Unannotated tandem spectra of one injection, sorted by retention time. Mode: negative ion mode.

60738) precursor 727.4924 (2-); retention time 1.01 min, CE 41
**over 30%** 552.962, 512.971, 502.953, 455.975, 323.979, 319.010, 316.970, 304.996, 278.968, 248.990, 149.000, 134.975, 122.986, 115.070

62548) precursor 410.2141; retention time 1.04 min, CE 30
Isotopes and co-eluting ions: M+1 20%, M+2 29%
**over 30%** 374.239
**10 to 30%** 364.001, 330.976, 202.837, 168.017, 164.993, 143.990
**up to 10%** 375.245, 365.708, 304.997, 302.924, 248.012, 183.010

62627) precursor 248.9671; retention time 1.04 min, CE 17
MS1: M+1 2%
**over 30%** 248.968
**up to 10%** 235.098, 234.109, 228.991, 205.155, 184.985, 163.989, 162.193, 115.036

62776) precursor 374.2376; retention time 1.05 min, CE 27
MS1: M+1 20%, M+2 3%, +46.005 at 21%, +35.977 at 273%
**over 30%** 374.238
**up to 10%** 358.202, 290.178, 289.170, 273.153, 234.107, 233.104, 232.105, 189.077, 188.793, 176.050, 164.033, 162.024, 101.056

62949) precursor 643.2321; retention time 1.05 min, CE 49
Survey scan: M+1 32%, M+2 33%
**over 30%** 486.989, 447.125, 400.937, 339.962, 314.996, 287.990, 248.985, 228.023, 211.057, 181.009, 167.067, 159.015, 137.019, 136.998

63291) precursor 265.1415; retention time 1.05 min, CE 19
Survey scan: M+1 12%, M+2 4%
**over 30%** 265.140
**up to 10%** 248.018, 244.956, 216.986, 209.109, 203.003, 194.005, 154.971, 152.871, 148.987, 135.025, 133.999, 111.016, 101.020

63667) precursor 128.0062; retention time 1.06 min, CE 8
**over 30%** 128.002

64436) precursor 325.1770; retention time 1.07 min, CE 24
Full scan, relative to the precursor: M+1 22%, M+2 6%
**over 30%** 325.176, 183.007
**10 to 30%** 184.011
**up to 10%** 310.961, 277.980, 272.996, 264.972, 239.068, 238.042, 192.981, 185.001, 125.017, 119.045, 112.984

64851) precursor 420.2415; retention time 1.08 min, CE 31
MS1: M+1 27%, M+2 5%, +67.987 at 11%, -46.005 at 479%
**over 30%** 374.237
**10 to 30%** 375.238
**up to 10%** 376.239

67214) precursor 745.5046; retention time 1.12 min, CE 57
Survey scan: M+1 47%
**over 30%** 115.072
**10 to 30%** 558.979, 381.277, 381.245, 352.006, 268.974, 267.047, 263.224, 247.000, 223.143, 221.079, 213.019, 209.867, 113.058

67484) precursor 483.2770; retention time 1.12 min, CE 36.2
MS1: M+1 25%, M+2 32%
**over 30%** 399.282, 397.265, 331.222, 329.203, 115.071
**10 to 30%** 400.288, 398.272, 345.946, 344.969, 341.183, 330.210, 309.966, 162.996, 155.066

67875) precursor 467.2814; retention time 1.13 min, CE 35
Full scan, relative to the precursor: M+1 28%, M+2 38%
**over 30%** 429.981, 425.107, 368.988, 346.970, 340.958, 316.096, 315.009, 293.140, 257.015, 205.157, 202.990, 192.988, 125.025, 114.999

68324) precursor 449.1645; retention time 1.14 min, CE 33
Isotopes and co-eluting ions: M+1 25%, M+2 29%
**over 30%** 429.974, 331.215
**10 to 30%** 392.982, 390.990, 369.991, 352.976, 332.211, 304.973, 301.208, 297.953, 294.968, 281.988, 255.232, 225.004

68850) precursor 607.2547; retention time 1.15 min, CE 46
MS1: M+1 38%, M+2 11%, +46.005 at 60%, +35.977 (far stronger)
**over 30%** 211.054, 181.009, 167.065, 152.041, 137.019
**10 to 30%** 592.231, 380.158, 278.113, 236.069, 197.042, 182.018, 180.995, 178.982, 137.994

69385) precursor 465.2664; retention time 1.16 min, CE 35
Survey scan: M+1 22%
**over 30%** 404.935, 339.007, 337.175, 336.965, 291.992, 282.970, 215.159, 207.155, 180.967, 170.132, 164.989, 154.988, 139.073, 134.981

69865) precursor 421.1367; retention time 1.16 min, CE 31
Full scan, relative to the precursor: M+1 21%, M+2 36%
**over 30%** 375.241
**10 to 30%** 343.003, 342.973, 340.974, 334.986, 333.382, 281.240, 268.980, 227.094, 225.004, 221.995, 186.994, 176.994, 110.062

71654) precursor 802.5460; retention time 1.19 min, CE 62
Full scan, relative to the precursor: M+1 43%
**over 30%** 281.241, 279.227, 255.227
**10 to 30%** 280.230, 256.230
**up to 10%** 303.226, 282.246, 224.064, 168.038

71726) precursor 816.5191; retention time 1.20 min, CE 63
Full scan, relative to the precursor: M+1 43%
**over 30%** 305.242, 303.226, 279.227, 255.228
**10 to 30%** 283.254, 281.243, 280.231, 256.231, 168.038
**up to 10%** 306.243, 304.226, 281.196, 259.236, 224.063

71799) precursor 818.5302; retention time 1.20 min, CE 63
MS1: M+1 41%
**over 30%** 279.227
**10 to 30%** 305.242, 283.258, 281.241, 280.231, 255.227
**up to 10%** 307.256, 306.243, 303.226, 284.260, 256.228, 224.064, 168.038

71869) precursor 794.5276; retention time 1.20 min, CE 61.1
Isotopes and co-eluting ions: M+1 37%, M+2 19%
**over 30%** 281.242, 279.225, 255.227
**10 to 30%** 282.245, 280.229
**up to 10%** 283.253, 257.233, 256.230, 224.064, 168.039

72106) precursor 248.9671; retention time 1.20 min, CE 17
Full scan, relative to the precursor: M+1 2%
**over 30%** 248.967
**up to 10%** 230.981, 230.945, 155.009, 118.964, 107.032

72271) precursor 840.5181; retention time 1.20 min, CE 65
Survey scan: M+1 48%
**over 30%** 303.223, 283.258, 279.226, 255.227, 168.039
**10 to 30%** 329.241, 305.239, 281.242, 256.229, 224.064
**up to 10%** 331.255, 282.247, 280.230, 259.236

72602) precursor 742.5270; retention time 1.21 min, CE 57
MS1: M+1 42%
**over 30%** 281.241, 279.227, 255.227
**10 to 30%** 280.230, 256.228
**up to 10%** 282.243, 224.063, 168.037

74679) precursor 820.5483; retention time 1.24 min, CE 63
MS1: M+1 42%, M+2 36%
**over 30%** 283.258, 279.228
**10 to 30%** 281.242, 280.230
**up to 10%** 307.253, 305.243, 284.260, 282.243, 255.226, 224.065, 168.038

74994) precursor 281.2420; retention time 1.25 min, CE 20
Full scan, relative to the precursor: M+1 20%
**over 30%** 281.241
**up to 10%** 266.950, 261.989, 240.024, 237.217, 214.991, 194.976, 181.000, 168.038, 156.051, 154.079, 115.044

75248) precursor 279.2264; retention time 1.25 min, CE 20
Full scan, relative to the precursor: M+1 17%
**over 30%** 279.225
**up to 10%** 261.995, 260.984, 259.987, 222.035, 216.036, 214.986, 205.005, 191.095, 164.993, 154.988, 146.004, 124.858, 116.994

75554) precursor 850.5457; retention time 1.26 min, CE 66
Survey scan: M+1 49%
**over 30%** 303.224, 283.257, 255.226, 168.039
**10 to 30%** 329.241, 309.272, 307.256, 305.240, 281.240, 280.227, 279.224, 256.230, 224.063, 152.989

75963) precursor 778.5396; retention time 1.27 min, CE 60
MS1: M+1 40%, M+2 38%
**over 30%** 281.242, 279.227, 255.225
**10 to 30%** 280.231, 256.229, 241.211, 168.039
**up to 10%** 303.223, 282.245, 267.227, 253.210, 239.235, 224.064, 169.042

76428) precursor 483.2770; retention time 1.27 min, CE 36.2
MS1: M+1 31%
**over 30%** 427.213, 422.977, 399.285, 382.990, 381.265, 340.966, 331.215, 279.019, 266.979, 247.231, 224.054, 197.097, 187.095, 114.013

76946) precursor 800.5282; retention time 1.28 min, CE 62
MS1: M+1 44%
**over 30%** 279.226, 255.227
**10 to 30%** 280.230
**up to 10%** 303.225, 281.241, 256.230, 224.063, 168.038

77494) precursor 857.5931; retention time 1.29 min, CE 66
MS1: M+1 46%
**over 30%** 305.242, 283.258, 168.038, 102.954
**10 to 30%** 307.257, 307.241, 306.240, 304.226, 284.260, 281.246, 279.224
**up to 10%** 382.919, 303.224, 108.986

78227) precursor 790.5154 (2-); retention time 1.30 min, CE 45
**over 30%** 279.227, 255.227
**10 to 30%** 280.230
**up to 10%** 281.241, 256.230, 224.064, 168.038

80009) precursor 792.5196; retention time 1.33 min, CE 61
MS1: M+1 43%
**over 30%** 281.242, 279.228, 255.228
**10 to 30%** 280.230, 168.040
**up to 10%** 282.248, 256.231, 224.066

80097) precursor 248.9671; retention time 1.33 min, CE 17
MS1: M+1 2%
**over 30%** 248.967
**up to 10%** 231.002, 206.079, 205.150, 194.981, 158.971, 150.070, 141.075, 116.022

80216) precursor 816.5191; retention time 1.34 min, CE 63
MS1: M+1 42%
**over 30%** 305.240, 279.226, 255.227
**10 to 30%** 303.226, 283.257, 281.242, 256.230, 168.039
**up to 10%** 306.246, 304.231, 280.229, 259.237, 224.065, 152.992

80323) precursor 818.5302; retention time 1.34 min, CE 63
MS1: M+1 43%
**over 30%** 279.227
**10 to 30%** 305.241, 283.258, 281.242, 280.230, 255.227, 168.038
**up to 10%** 307.255, 306.245, 303.228, 284.263, 282.244, 256.227, 224.063

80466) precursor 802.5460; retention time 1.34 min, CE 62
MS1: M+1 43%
**over 30%** 281.242, 279.227, 255.226
**10 to 30%** 280.229, 168.039
**up to 10%** 305.243, 304.231, 303.229, 282.243, 256.232, 255.185, 224.067

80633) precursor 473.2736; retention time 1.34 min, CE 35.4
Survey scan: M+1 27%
**over 30%** 473.273
**10 to 30%** 205.156
**up to 10%** 458.246, 457.243, 416.209, 414.995, 374.094, 331.998, 303.988, 279.223, 245.104, 206.148, 163.071, 118.988

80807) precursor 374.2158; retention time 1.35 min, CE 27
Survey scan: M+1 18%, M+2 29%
**over 30%** 354.994, 351.159, 324.993, 317.156, 290.175, 290.150, 278.996, 256.959, 233.104, 232.096, 225.156, 125.989
**10 to 30%** 195.020, 181.118

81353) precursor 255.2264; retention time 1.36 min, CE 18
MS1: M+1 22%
**over 30%** 255.228
**10 to 30%** 175.040, 175.005
**up to 10%** 217.978, 213.131, 211.184, 208.975, 187.961, 168.040, 168.001, 166.985, 150.997, 150.094, 134.011

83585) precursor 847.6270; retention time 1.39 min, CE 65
**over 30%** 168.039
**up to 10%** 307.254, 306.244, 305.240, 284.257, 283.256, 279.228, 255.226, 170.041, 169.042

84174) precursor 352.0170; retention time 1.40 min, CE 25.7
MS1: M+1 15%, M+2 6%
**over 30%** 274.038, 273.034
**10 to 30%** 275.044, 256.031, 243.032, 227.037, 215.037, 154.045, 153.053, 117.041
**up to 10%** 244.032, 155.049, 149.992, 118.023

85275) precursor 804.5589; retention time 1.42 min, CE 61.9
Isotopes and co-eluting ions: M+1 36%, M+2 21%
**over 30%** 281.242, 279.228, 255.226, 168.038
**10 to 30%** 305.239, 282.246, 280.229, 269.245, 256.229
**up to 10%** 307.262, 306.245, 303.230, 270.238, 224.058

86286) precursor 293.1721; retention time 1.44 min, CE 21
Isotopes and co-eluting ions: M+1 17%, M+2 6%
**over 30%** 293.171
**up to 10%** 277.219, 276.970, 246.966, 244.978, 236.100, 221.146, 220.143, 208.998, 197.117, 192.112, 171.009, 131.988, 125.095

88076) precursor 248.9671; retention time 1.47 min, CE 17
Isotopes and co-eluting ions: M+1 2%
**over 30%** 248.967
**up to 10%** 200.993, 196.130, 136.982, 135.041

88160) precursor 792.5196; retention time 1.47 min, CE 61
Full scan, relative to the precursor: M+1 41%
**over 30%** 281.242, 279.227, 255.227
**10 to 30%** 280.230, 168.038
**up to 10%** 282.246, 256.230, 224.064, 152.993

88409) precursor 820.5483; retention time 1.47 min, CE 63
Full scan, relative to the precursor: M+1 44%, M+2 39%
**over 30%** 283.257, 279.226, 168.039
**10 to 30%** 284.262, 281.243, 280.229
**up to 10%** 307.257, 305.244, 282.244, 256.233, 255.226, 224.063, 169.038, 168.002

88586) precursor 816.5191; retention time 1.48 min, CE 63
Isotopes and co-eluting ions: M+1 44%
**over 30%** 305.241, 279.226, 255.227, 168.038
**10 to 30%** 303.225, 283.258, 281.242, 280.226, 256.229, 224.064
**up to 10%** 306.240, 304.228, 282.245, 259.238

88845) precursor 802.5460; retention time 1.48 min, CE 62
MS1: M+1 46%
**over 30%** 281.242, 280.231, 279.226, 255.226
**10 to 30%** 256.230, 224.062, 168.038
**up to 10%** 467.329, 466.323, 452.967, 305.242, 303.225, 282.245, 281.198

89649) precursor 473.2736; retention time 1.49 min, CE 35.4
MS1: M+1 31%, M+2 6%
**over 30%** 473.274
**10 to 30%** 205.155
**up to 10%** 457.244, 454.985, 429.299, 413.967, 397.264, 354.988, 301.130, 267.098, 248.002, 213.013, 210.062, 139.949

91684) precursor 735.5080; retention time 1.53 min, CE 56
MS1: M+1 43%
**over 30%** 168.039
**up to 10%** 687.531, 169.042

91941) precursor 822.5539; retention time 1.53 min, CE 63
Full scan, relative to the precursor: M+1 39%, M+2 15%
**over 30%** 283.257, 281.240, 279.226, 168.038
**10 to 30%** 284.260, 280.229
**up to 10%** 307.262, 303.227, 282.242, 279.176, 255.228, 224.057, 170.043, 169.043

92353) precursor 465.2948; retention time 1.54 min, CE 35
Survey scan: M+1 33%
**over 30%** 465.293
**up to 10%** 424.991, 424.956, 401.990, 379.208, 349.994, 340.977, 278.985, 239.053, 205.081, 165.083, 145.084, 113.032, 111.002

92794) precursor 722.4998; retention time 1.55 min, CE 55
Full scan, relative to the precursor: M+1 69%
**over 30%** 303.225, 279.227, 168.038
**10 to 30%** 304.231, 281.244, 239.234, 196.034, 169.043, 140.007
**up to 10%** 673.518, 438.945, 436.255, 280.229, 231.207

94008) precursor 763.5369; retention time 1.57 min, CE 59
**over 30%** 168.038
**up to 10%** 715.562, 303.224, 283.254, 281.243, 279.227, 255.225, 253.212, 196.035, 169.041, 140.007

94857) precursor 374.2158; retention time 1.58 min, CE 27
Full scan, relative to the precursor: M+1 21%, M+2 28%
**over 30%** 354.974, 316.023, 314.978, 296.997, 295.213, 249.105, 233.987, 220.969, 186.009, 178.047, 121.024, 119.045, 111.017, 110.048

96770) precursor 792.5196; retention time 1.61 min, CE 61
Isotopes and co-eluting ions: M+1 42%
**over 30%** 279.226, 255.227
**10 to 30%** 281.241, 280.228, 168.038
**up to 10%** 282.242, 256.229, 255.194, 224.063, 169.040

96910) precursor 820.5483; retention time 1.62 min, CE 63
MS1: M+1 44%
**over 30%** 283.257, 279.226, 168.038
**10 to 30%** 284.260, 281.243, 280.229
**up to 10%** 307.256, 306.237, 305.242, 283.200, 282.242, 255.225, 224.065, 169.042

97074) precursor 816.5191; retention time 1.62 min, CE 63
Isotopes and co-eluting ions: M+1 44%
**over 30%** 305.241, 303.224, 279.226, 255.227, 168.038
**10 to 30%** 283.256, 281.240, 280.228, 256.230, 224.064
**up to 10%** 306.245, 304.230, 259.238, 152.989

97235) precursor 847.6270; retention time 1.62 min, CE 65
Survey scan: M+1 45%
**over 30%** 168.039
**up to 10%** 797.632, 305.245, 284.260, 169.042

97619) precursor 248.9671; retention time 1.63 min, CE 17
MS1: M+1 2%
**over 30%** 248.966
**up to 10%** 229.992, 177.151, 173.991, 135.994, 133.999, 132.989, 119.010

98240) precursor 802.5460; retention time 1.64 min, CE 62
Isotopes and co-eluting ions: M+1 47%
**over 30%** 281.242, 279.226, 255.226, 168.039
**10 to 30%** 303.224, 282.242, 280.230
**up to 10%** 723.474, 466.316, 448.310, 305.242, 260.242, 256.229, 224.063

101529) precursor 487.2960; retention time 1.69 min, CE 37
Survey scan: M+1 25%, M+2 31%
**over 30%** 409.016, 381.142, 381.006, 337.233, 320.987, 311.165, 295.992, 283.103, 269.966, 191.135, 177.086, 129.086, 115.050, 112.983

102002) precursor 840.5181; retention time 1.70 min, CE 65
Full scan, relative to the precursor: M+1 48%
**over 30%** 303.224, 283.257, 279.227, 255.228, 168.038
**10 to 30%** 305.238, 281.241, 224.062
**up to 10%** 329.240, 327.227, 280.231, 256.228, 152.989, 110.896

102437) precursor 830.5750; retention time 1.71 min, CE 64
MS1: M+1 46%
**over 30%** 283.257, 279.226, 168.038
**10 to 30%** 280.229
**up to 10%** 331.257, 305.243, 304.221, 303.227, 284.260, 282.245, 281.238, 269.242, 224.060, 128.006

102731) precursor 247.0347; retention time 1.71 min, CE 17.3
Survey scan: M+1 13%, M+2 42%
**over 30%** 228.986, 228.955, 188.993, 178.987, 174.967, 142.984, 134.124, 116.995
**10 to 30%** 205.155, 198.979, 195.161, 192.100, 163.094, 111.083

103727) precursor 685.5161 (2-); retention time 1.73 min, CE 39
**over 30%** 687.533, 168.038
**10 to 30%** 688.534
**up to 10%** 685.515, 169.041

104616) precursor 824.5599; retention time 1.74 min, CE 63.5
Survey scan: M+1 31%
**over 30%** 303.225, 283.257, 281.241, 279.225, 255.226, 168.039
**10 to 30%** 305.241, 304.231, 284.259, 282.242, 280.231, 256.227, 224.062, 169.042

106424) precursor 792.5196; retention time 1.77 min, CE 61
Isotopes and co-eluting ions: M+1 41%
**over 30%** 281.242, 279.227, 255.227
**10 to 30%** 280.229, 168.039
**up to 10%** 282.244, 281.203, 256.230, 224.063

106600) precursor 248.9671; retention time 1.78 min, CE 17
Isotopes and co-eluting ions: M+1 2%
**over 30%** 248.967
**up to 10%** 123.856, 111.005

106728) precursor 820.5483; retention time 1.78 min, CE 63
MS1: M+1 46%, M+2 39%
**over 30%** 283.257, 279.227, 168.038
**10 to 30%** 281.241, 280.230
**up to 10%** 307.253, 305.239, 284.262, 282.245, 255.228, 224.063

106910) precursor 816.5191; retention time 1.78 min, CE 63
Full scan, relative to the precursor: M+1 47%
**over 30%** 305.242, 279.227, 255.226, 168.037
**10 to 30%** 303.225, 283.258, 281.240, 224.062
**up to 10%** 307.257, 306.244, 304.230, 282.248, 280.230, 256.230

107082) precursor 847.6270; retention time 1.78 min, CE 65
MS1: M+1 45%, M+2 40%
**over 30%** 168.038
**up to 10%** 305.240, 284.256, 169.041

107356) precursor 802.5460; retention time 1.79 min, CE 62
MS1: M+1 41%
**over 30%** 281.241, 279.226, 255.227, 168.038
**10 to 30%** 303.227, 280.228, 256.229, 224.064
**up to 10%** 305.240, 281.194, 269.244, 255.172, 169.043, 102.952

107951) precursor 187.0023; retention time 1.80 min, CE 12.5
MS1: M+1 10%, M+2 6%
**over 30%** 107.047
**10 to 30%** 187.002
**up to 10%** 109.026, 108.050

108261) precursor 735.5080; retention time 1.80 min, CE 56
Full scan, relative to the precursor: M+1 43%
**over 30%** 168.038
**up to 10%** 687.529, 169.042

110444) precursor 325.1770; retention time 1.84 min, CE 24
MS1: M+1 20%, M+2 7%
**over 30%** 325.177, 183.007
**10 to 30%** 184.013
**up to 10%** 261.214, 239.067, 238.048, 225.051, 209.996, 198.028, 197.021, 183.991, 182.974, 169.997, 119.045

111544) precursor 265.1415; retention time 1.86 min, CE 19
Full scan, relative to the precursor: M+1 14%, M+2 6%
**over 30%** 265.141
**10 to 30%** 140.973, 112.976
**up to 10%** 224.895, 220.996, 220.898, 195.015, 191.101, 184.916, 182.014, 168.991, 158.923, 126.993, 116.988

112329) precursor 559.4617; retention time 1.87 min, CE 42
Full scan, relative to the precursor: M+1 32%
**over 30%** 559.464, 543.466, 542.449, 541.454, 499.477, 497.461, 284.258, 283.256, 195.133, 181.118
**10 to 30%** 544.469, 543.431, 500.477, 498.464

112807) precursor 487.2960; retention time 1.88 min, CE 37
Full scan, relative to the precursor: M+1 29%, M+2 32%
**over 30%** 469.363, 433.352, 350.957, 330.982, 308.997, 299.989, 297.137, 283.101, 268.084, 252.995, 177.088, 165.050, 119.010
**10 to 30%** 120.019

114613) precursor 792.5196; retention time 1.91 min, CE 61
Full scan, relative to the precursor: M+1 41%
**over 30%** 281.242, 279.226, 255.227
**10 to 30%** 280.230, 168.038
**up to 10%** 282.246, 256.229, 224.064

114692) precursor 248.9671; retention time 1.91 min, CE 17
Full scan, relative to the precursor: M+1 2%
**over 30%** 248.966
**up to 10%** 230.981, 175.040

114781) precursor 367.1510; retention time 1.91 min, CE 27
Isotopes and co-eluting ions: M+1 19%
**over 30%** 367.151
**up to 10%** 320.975, 311.158, 283.176, 258.989, 202.987, 195.020, 194.049, 185.113, 175.044, 164.006, 122.973, 108.983

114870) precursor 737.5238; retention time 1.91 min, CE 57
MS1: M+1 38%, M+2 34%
**over 30%** 168.038
**up to 10%** 688.535, 687.531, 169.042

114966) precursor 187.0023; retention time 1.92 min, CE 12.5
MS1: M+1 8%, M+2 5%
**over 30%** 107.046
**10 to 30%** 109.026, 108.050
**up to 10%** 187.003, 105.031

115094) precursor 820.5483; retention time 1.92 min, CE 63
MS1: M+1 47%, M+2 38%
**over 30%** 283.257, 279.226, 168.038
**10 to 30%** 284.260, 281.241, 280.230
**up to 10%** 307.254, 305.240, 282.244, 255.227, 224.065, 169.040

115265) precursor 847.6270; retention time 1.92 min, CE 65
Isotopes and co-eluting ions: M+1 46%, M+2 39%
**over 30%** 168.038
**up to 10%** 306.245, 305.241, 283.256, 169.041

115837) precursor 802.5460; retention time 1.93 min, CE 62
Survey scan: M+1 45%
**over 30%** 281.241, 279.226, 255.226
**10 to 30%** 280.228, 256.226, 168.038
**up to 10%** 305.242, 304.227, 303.223, 282.245, 269.240, 259.238, 241.012, 224.064

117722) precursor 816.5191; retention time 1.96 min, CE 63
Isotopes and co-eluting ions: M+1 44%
**over 30%** 305.242, 279.227, 255.227, 168.038
**10 to 30%** 303.226, 283.258, 281.241, 256.231
**up to 10%** 306.245, 304.229, 285.208, 280.229, 259.236, 224.064

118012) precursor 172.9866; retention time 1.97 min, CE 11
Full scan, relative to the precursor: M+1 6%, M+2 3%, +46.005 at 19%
**over 30%** 152.992, 143.015, 129.030, 119.014, 109.009, 103.018, 102.983, 101.017, 100.999
**10 to 30%** 154.984, 146.027, 144.011, 132.990, 111.043

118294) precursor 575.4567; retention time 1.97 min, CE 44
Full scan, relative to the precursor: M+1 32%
**over 30%** 575.448, 559.461, 557.444, 513.456, 297.234, 295.220, 281.239, 279.226, 195.135, 171.098
**10 to 30%** 515.479, 459.377, 183.098, 127.111

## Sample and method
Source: Homo sapiens
Acquired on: Agilent 6550 QTOF
Study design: Case-control metabolomics of follicular fluid from women undergoing IVF, comparing women with unexplained infertility to controls whose male partners had abnormal semen parameters. Samples were analysed by HILIC and reversed-phase LC-MS/MS in positive and negative modes.
Material: follicular fluid
Method: HILIC negative mode
Run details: sample source: Follicular fluid; fertility status: Control
Dataset: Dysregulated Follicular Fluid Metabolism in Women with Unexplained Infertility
